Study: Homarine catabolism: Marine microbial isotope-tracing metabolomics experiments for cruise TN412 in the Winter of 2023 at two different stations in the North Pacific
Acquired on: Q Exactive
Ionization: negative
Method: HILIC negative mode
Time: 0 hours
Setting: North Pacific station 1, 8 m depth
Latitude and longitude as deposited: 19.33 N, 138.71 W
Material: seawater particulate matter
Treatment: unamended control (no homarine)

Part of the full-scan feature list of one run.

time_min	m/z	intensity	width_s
8.68	96.959	3.2e4	19
8.68	221.154	3.1e4	6
8.71	61.017	1.2e5	12
8.71	61.027	8.8e4	13
8.71	146.024	4.8e4	8
8.71	228.070	3.7e4	13
8.74	123.901	3.8e4	30
8.78	61.036	9.2e4	44
8.78	164.035	4.5e4	27
8.81	367.882	4.1e4	32
8.81	199.170	3.6e4	15
8.81	156.943	2.8e4	7
8.82	180.052	2.3e5	12
8.82	145.970	4.9e4	41
8.82	202.034	3.3e4	10
8.82	222.915	2.9e4	11
8.84	82.960	3.4e4	7
8.85	132.056	9.6e4	5
8.85	90.970	8.6e4	43
8.87	146.045	5.4e4	9
8.87	134.972	2.8e4	8
8.90	78.918	3.0e4	6
8.93	61.115	2.1e5	30
8.93	211.277	4.6e4	35
8.93	111.019	3.8e4	10
8.96	214.081	1.4e5	6
8.96	283.629	4.1e4	18
8.96	129.055	3.9e4	15
8.96	72.008	3.8e4	21
8.99	78.966	3.2e4	6
9.01	83.024	2.0e5	18
9.01	145.051	7.1e4	6
9.01	92.024	5.2e4	16
9.01	82.040	4.0e4	13
9.02	61.027	9.6e4	18
9.02	114.935	4.2e4	14
9.02	423.946	3.6e4	8
9.02	82.960	3.4e4	6
9.04	168.049	1.2e5	158
9.04	71.013	6.5e4	20
9.04	133.015	5.2e4	13
9.05	107.035	1.2e5	9
9.05	141.001	1.1e5	40
9.05	91.029	7.5e4	17
9.05	78.918	3.6e4	5
9.07	172.023	1.2e5	11
9.07	109.040	1.0e5	9
9.07	277.988	5.2e4	13
9.07	61.006	4.1e4	8
9.07	310.878	2.7e4	10
9.08	212.017	9.2e4	16
9.08	317.981	5.5e4	12
9.08	339.904	3.9e4	5
9.08	157.011	3.6e4	11
9.10	226.938	3.2e4	20
9.13	272.019	8.8e4	63
9.13	106.980	3.2e4	5
9.13	194.939	2.6e4	8
9.16	154.947	1.3e5	58
9.16	173.957	4.3e4	37
9.17	102.055	1.2e5	101
9.17	250.036	4.0e4	24
9.17	134.972	3.4e4	22
9.17	199.170	3.3e4	17
9.19	95.979	1.7e5	110
9.19	137.035	5.7e4	13
9.19	123.901	2.4e4	6
9.20	93.045	4.0e4	10
9.22	61.017	1.0e5	7
9.22	151.039	4.8e4	43
9.24	144.975	2.2e5	5
9.24	440.861	1.9e5	4
9.24	506.832	1.2e5	4
9.24	96.959	6.1e4	5
9.24	228.069	4.3e4	9
9.24	117.018	2.7e4	15
9.25	103.998	7.8e4	122
9.27	212.877	4.3e4	25
9.27	82.040	3.9e4	7
9.27	163.062	3.4e4	10
9.28	95.975	6.4e4	19
9.28	417.976	6.2e4	69
9.28	96.984	2.9e4	10
9.30	253.093	1.8e5	10
9.30	312.012	1.3e5	51
9.30	65.013	5.6e4	8
9.30	116.071	3.9e4	13
9.30	146.045	3.1e4	5
9.30	204.913	2.8e4	5
9.31	61.027	7.6e4	6
9.33	377.983	1.1e5	49
9.33	156.942	3.5e4	4
9.34	173.957	3.8e4	9
9.34	111.019	3.2e4	4
9.36	96.976	1.1e5	71
9.36	151.025	8.6e4	22
9.36	112.984	4.3e4	17
9.37	95.979	1.5e5	66
9.39	222.915	3.4e4	21
9.42	184.007	4.8e4	20
